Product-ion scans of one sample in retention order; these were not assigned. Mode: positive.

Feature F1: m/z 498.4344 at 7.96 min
+++ [over 40%]	498.431
++ [10 to 40%]	70.067 165.092 429.368
+ [up to 10%]	70.085

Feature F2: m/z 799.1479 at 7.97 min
+++ [over 40%]	217.017 411.047
++ [10 to 40%]	587.064 605.073
+ [up to 10%]	411.077 420.311 587.031 616.187 781.076 799.159

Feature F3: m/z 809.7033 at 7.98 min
+++ [over 40%]	184.073 750.581
++ [10 to 40%]	185.074 626.589 626.631 668.606
+ [up to 10%]	186.080 387.292 389.310 417.333 418.345 586.604 617.515 625.628 626.500 626.532 667.605 749.559 750.508 807.054 807.086 807.138

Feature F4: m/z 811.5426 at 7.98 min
+++ [over 40%]	184.074 217.018 617.513
++ [10 to 40%]	617.183 793.679 811.536
+ [up to 10%]	185.077 616.176 631.624 809.018

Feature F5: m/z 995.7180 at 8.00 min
+++ [over 40%]	801.689
++ [10 to 40%]	184.073 995.714
+ [up to 10%]	783.667 801.621 892.667 935.597

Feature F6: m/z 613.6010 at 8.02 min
+++ [over 40%]	578.524
++ [10 to 40%]	313.274 314.278 339.290 340.293
+ [up to 10%]	577.524 596.535

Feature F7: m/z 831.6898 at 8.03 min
+++ [over 40%]	831.695
++ [10 to 40%]	184.074 669.665
+ [up to 10%]	60.087 186.075 282.286 647.528 650.653 651.648 651.704 690.587 771.404 771.506 772.497 788.544 788.568

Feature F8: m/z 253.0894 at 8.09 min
+++ [over 40%]	59.064 116.969 195.037
+ [up to 10%]	88.937 114.952 134.979 152.989 253.089

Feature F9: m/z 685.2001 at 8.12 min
+++ [over 40%]	393.036 685.206
++ [10 to 40%]	342.021 430.096 490.955 603.025
+ [up to 10%]	147.064 195.037 221.081 221.106 341.018 355.069 356.073 415.062 429.094 431.002 454.988 490.927 490.977 624.896 624.923 625.005

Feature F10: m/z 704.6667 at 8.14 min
+++ [over 40%]	704.668
++ [10 to 40%]	59.064 184.071
+ [up to 10%]	336.222 369.349

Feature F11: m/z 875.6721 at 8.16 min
+++ [over 40%]	817.715 837.694 875.681
++ [10 to 40%]	184.073 654.617 778.616 816.709 845.667
+ [up to 10%]	185.077 529.852 556.352 576.505 577.524 578.529 601.517 602.514 615.414 794.575 799.682 816.134 835.036 845.695

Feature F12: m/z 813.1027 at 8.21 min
+++ [over 40%]	184.072 619.194
++ [10 to 40%]	619.024 671.629

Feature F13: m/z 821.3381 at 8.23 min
+++ [over 40%]	627.002
++ [10 to 40%]	184.076 185.076 282.052 450.980 762.641 803.070
+ [up to 10%]	433.019 609.046 609.072 626.976

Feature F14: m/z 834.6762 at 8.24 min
+++ [over 40%]	834.676
+ [up to 10%]	184.073 361.274 392.386 518.864 614.621 632.634 651.530 693.619 805.140 832.003 832.038

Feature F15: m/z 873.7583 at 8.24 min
+++ [over 40%]	815.701
++ [10 to 40%]	184.073 873.765
+ [up to 10%]	575.496 576.501 600.504 797.696 813.144

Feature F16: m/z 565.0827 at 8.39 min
+++ [over 40%]	371.055
++ [10 to 40%]	195.035 329.009
+ [up to 10%]	116.968 252.960 268.950 295.002 310.998 353.047 565.083

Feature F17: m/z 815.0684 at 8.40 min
+++ [over 40%]	427.011 603.030 621.038 797.057 815.070
++ [10 to 40%]	796.693
+ [up to 10%]	146.876 184.073 232.983 252.262 264.272 265.269 324.907 445.026 445.056 605.067 632.629 634.628 658.983

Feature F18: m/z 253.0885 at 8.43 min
+++ [over 40%]	59.064 116.968 195.036
+ [up to 10%]	88.937 114.952 134.979 152.989 253.091

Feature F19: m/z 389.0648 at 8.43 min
+++ [over 40%]	195.036
++ [10 to 40%]	116.969 371.056
+ [up to 10%]	134.979 152.989 329.008 389.066

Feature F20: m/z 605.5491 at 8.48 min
+++ [over 40%]	605.551
++ [10 to 40%]	264.269 265.273
+ [up to 10%]	57.071 95.086 217.015 224.235 236.235 237.241 252.267 253.272 267.262 279.121 282.280 283.286 341.364 411.052 411.061 575.591 587.595 603.649 603.713

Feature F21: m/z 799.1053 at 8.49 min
+++ [over 40%]	217.018 411.046
++ [10 to 40%]	587.056 605.077 781.080 799.099
+ [up to 10%]	393.042

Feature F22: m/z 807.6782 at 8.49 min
+++ [over 40%]	184.074 807.683
++ [10 to 40%]	185.076 217.017 507.409 508.403 578.521 624.566 722.489 744.466 777.619
+ [up to 10%]	59.059 59.067 103.086 443.030 472.063 510.469 534.411 623.492 640.599 747.613 790.667

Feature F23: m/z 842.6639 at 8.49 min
+++ [over 40%]	195.036 842.659
++ [10 to 40%]	184.072 630.607
+ [up to 10%]	116.966 134.979 185.074 196.101 264.272 649.029

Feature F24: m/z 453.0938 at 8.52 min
+++ [over 40%]	259.065
++ [10 to 40%]	217.018 453.090

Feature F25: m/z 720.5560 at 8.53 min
+++ [over 40%]	579.537 720.563
++ [10 to 40%]	605.557
+ [up to 10%]	243.214 369.296

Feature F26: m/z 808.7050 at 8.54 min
+++ [over 40%]	808.701
++ [10 to 40%]	184.073 264.268
+ [up to 10%]	252.266 278.285 282.283 389.309 534.417 603.529 625.521 628.644 630.662 646.643 721.467 749.491 749.509 773.685 806.111

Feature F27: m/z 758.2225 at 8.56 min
+++ [over 40%]	758.225
++ [10 to 40%]	281.052 503.108
+ [up to 10%]	147.066 207.032 221.084 267.000 295.105 299.062 326.968 341.018 355.071 359.033 369.122 415.037 429.090 475.007 755.853

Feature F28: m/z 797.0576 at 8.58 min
+++ [over 40%]	603.032 797.061
++ [10 to 40%]	427.011
+ [up to 10%]	324.909 340.903 409.027 411.053 445.022 458.877 500.926 516.921 518.938 523.400 523.472 551.509 560.987 577.536

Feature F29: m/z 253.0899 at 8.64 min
+++ [over 40%]	59.064 116.968 195.037
+ [up to 10%]	88.938 92.932 114.953 134.978 152.989 253.091

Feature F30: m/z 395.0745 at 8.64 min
+++ [over 40%]	201.044 395.075
++ [10 to 40%]	140.987
+ [up to 10%]	98.941 116.967 195.032 200.045 219.054 232.982 233.985 294.008 353.941 377.064

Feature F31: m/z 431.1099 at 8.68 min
+++ [over 40%]	195.036 237.083
++ [10 to 40%]	116.968
+ [up to 10%]	134.980 152.989 431.112

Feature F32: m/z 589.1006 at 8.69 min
+++ [over 40%]	201.044 395.075
++ [10 to 40%]	589.103
+ [up to 10%]	140.989 195.036 219.049 393.035 469.072 509.007

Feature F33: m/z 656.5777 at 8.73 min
+++ [over 40%]	309.045 383.316 591.380 656.585
++ [10 to 40%]	281.021 411.348 439.384 467.408 495.440 523.470 537.491 551.506 579.551 639.421
+ [up to 10%]	239.236 309.281 327.050 337.081 355.279 369.295 549.305 621.424

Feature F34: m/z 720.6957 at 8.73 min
+++ [over 40%]	369.352 579.534
++ [10 to 40%]	317.209 335.216 605.554 720.689
+ [up to 10%]	59.063 135.114 147.116 149.133 161.133 243.210 299.200 313.285 423.340 605.533 644.653 656.640 660.441 685.556 703.550 703.575

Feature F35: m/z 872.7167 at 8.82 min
+++ [over 40%]	575.504 872.716
++ [10 to 40%]	184.072 599.507 855.753
+ [up to 10%]	195.035 263.237 313.274 525.469 543.475 573.492 573.674 577.510 590.489 601.521 616.504 781.421 837.691 870.037

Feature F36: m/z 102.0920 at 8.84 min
+++ [over 40%]	60.048 102.093
+ [up to 10%]	60.070 60.084 61.069 84.083

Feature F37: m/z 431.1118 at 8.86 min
+++ [over 40%]	195.035 237.082
++ [10 to 40%]	116.968
+ [up to 10%]	134.979 152.991 431.111

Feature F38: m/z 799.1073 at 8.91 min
+++ [over 40%]	217.018 411.047
++ [10 to 40%]	587.054 605.076 799.105
+ [up to 10%]	393.033 781.080

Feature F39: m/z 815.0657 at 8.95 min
+++ [over 40%]	427.012 603.030 621.042 797.061 815.070
+ [up to 10%]	184.073 232.984 324.913 340.896 366.977 411.044 445.025 500.941 516.924 518.932 560.963 560.993 601.133 619.047 711.004 730.111

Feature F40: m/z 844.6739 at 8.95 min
+++ [over 40%]	195.035 844.677
++ [10 to 40%]	547.473
+ [up to 10%]	116.968 134.983 184.071 573.487 575.505 599.504 614.624 632.634 784.467 786.600 827.719 842.072

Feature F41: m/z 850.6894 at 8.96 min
+++ [over 40%]	551.503 577.517 850.690
++ [10 to 40%]	656.652
+ [up to 10%]	184.070 239.240 547.348 549.482 550.475 552.503 553.508 575.510 576.513 578.505 605.545 725.341 799.628 799.650 809.584 815.653 832.611 848.117

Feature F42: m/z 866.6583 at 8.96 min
+++ [over 40%]	672.629 866.659
+ [up to 10%]	184.075 217.018 670.490 781.572 806.582 808.570

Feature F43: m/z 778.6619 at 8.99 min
+++ [over 40%]	743.623 778.662
++ [10 to 40%]	221.049 473.334 725.615 761.629
+ [up to 10%]	193.018 209.010 237.042 461.294 489.322 491.340 575.498 683.568 701.571 709.378 710.384 713.571 719.470 731.580 760.664 761.670

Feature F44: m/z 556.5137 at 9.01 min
+++ [over 40%]	165.091 556.510
++ [10 to 40%]	128.145 429.376
+ [up to 10%]	539.480

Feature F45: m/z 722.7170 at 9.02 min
+++ [over 40%]	722.716
++ [10 to 40%]	59.063
+ [up to 10%]	264.273 282.275 370.359 371.360 383.338 397.279 398.277 424.384 425.370 451.219 575.499 581.548 607.613 628.637 646.656 686.639 687.616 704.674 704.695 705.534

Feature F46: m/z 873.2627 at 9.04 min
+++ [over 40%]	575.504 599.501
++ [10 to 40%]	59.063 575.475 575.520 601.519
+ [up to 10%]	211.208 573.499 873.255

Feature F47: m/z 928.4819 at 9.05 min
+++ [over 40%]	928.482
++ [10 to 40%]	601.512 603.547 901.471
+ [up to 10%]	59.063 184.076 195.039 599.505 603.528 603.598 629.481 734.571 843.412 870.441 901.432

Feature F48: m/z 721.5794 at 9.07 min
+++ [over 40%]	721.581
++ [10 to 40%]	397.281 451.215 580.540 677.470
+ [up to 10%]	59.063 184.074 236.271 370.349 423.401 469.369 606.561

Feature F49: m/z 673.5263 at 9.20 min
+++ [over 40%]	370.356 561.395 617.460 673.517
++ [10 to 40%]	369.351 371.357
+ [up to 10%]	135.119 147.116 161.132 175.151 218.198 230.204 243.217 244.213 245.214 259.241 303.235 304.238 305.235 370.282 523.446 671.449

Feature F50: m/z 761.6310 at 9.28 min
+++ [over 40%]	184.073 701.571 743.622
++ [10 to 40%]	59.063 179.000 184.094 185.075 431.282 449.298 473.355 683.564 701.617 719.600 744.612
+ [up to 10%]	59.083 185.133 219.174 464.386 659.577 701.652

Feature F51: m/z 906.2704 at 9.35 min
+++ [over 40%]	906.264
++ [10 to 40%]	355.071 429.089
+ [up to 10%]	73.047 147.066 184.074 207.029 221.082 267.004 281.052 295.102 341.022 341.055 355.106 429.118 503.107 604.539 605.545 606.558 625.514 763.068 889.228

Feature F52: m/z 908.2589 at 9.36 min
+++ [over 40%]	908.267
+ [up to 10%]	207.035 221.080 281.050 283.050 295.101 341.007 355.064 355.076 356.069 357.070 369.132 429.091 430.092 431.083 431.110 504.105 603.519 625.540 654.141 848.137 890.100

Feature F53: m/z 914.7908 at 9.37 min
+++ [over 40%]	914.784
++ [10 to 40%]	577.520 601.523 615.502 617.516 879.746 897.756
+ [up to 10%]	59.063 279.231 285.224 317.212 575.502 591.496 593.514 597.483 599.504 603.540 623.504 627.533 641.509 832.573 911.862

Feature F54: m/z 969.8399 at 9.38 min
+++ [over 40%]	969.838
++ [10 to 40%]	184.073
+ [up to 10%]	59.064 685.562 713.598 909.807 951.827 966.676 966.720 966.785

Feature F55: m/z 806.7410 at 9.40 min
+++ [over 40%]	806.739
++ [10 to 40%]	264.269 502.497
+ [up to 10%]	184.072 464.302 533.468 561.500 575.523 577.508 721.481 721.498 732.644 743.440 743.472 746.625 747.495 771.658 788.592 788.658 788.721

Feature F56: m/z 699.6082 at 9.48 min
+++ [over 40%]	397.388 579.535 601.516 699.613
+ [up to 10%]	85.097 120.969 123.116 149.142 161.134 197.082 215.179 241.191 253.252 303.234 303.244 433.387 681.599

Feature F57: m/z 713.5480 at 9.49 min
+++ [over 40%]	197.081 439.372 468.405 552.505
++ [10 to 40%]	411.342 412.357 439.393 440.369 440.388 440.407 467.409 551.502 580.540
+ [up to 10%]	369.353

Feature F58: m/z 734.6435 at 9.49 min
+++ [over 40%]	395.369 413.374 734.649
++ [10 to 40%]	305.253 609.284 616.172 717.620
+ [up to 10%]	145.104 147.120 177.160 184.071 184.082 201.169 235.170 287.240 397.383 674.248 699.618

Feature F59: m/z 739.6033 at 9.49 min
+++ [over 40%]	739.600
++ [10 to 40%]	466.401
+ [up to 10%]	327.231 343.226 439.378 440.386 465.398 467.409 468.417 493.418 493.429 494.426 494.446 522.458 549.498 550.480 550.509 577.524 578.524 704.588 722.639 737.316

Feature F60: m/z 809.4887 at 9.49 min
+++ [over 40%]	809.495
++ [10 to 40%]	184.075 571.180 615.183
+ [up to 10%]	340.013 435.467 571.202 577.517 614.174 617.171 617.189

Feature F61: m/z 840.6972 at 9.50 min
+++ [over 40%]	840.708
++ [10 to 40%]	543.441 545.456
+ [up to 10%]	184.074 261.223 519.455 571.471 573.481 573.512 597.484 597.510 599.496 601.516 655.583 763.504 763.535 775.537 775.549 793.552 822.560 823.666 823.699

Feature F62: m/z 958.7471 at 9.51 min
+++ [over 40%]	958.739
++ [10 to 40%]	647.514 893.707
+ [up to 10%]	59.064 341.300 605.557 623.501 637.509 893.729 941.730

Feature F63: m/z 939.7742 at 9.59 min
+++ [over 40%]	921.721
++ [10 to 40%]	445.366 446.381 922.762
+ [up to 10%]	59.064 417.383 419.353 429.374 461.366 477.362 575.512 577.514 578.525 601.519 602.526 645.490 854.722 879.730 904.758 921.669 936.779

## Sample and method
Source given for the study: Homo sapiens/Rattus norvegicus
Method: QTOF positive mode
Study: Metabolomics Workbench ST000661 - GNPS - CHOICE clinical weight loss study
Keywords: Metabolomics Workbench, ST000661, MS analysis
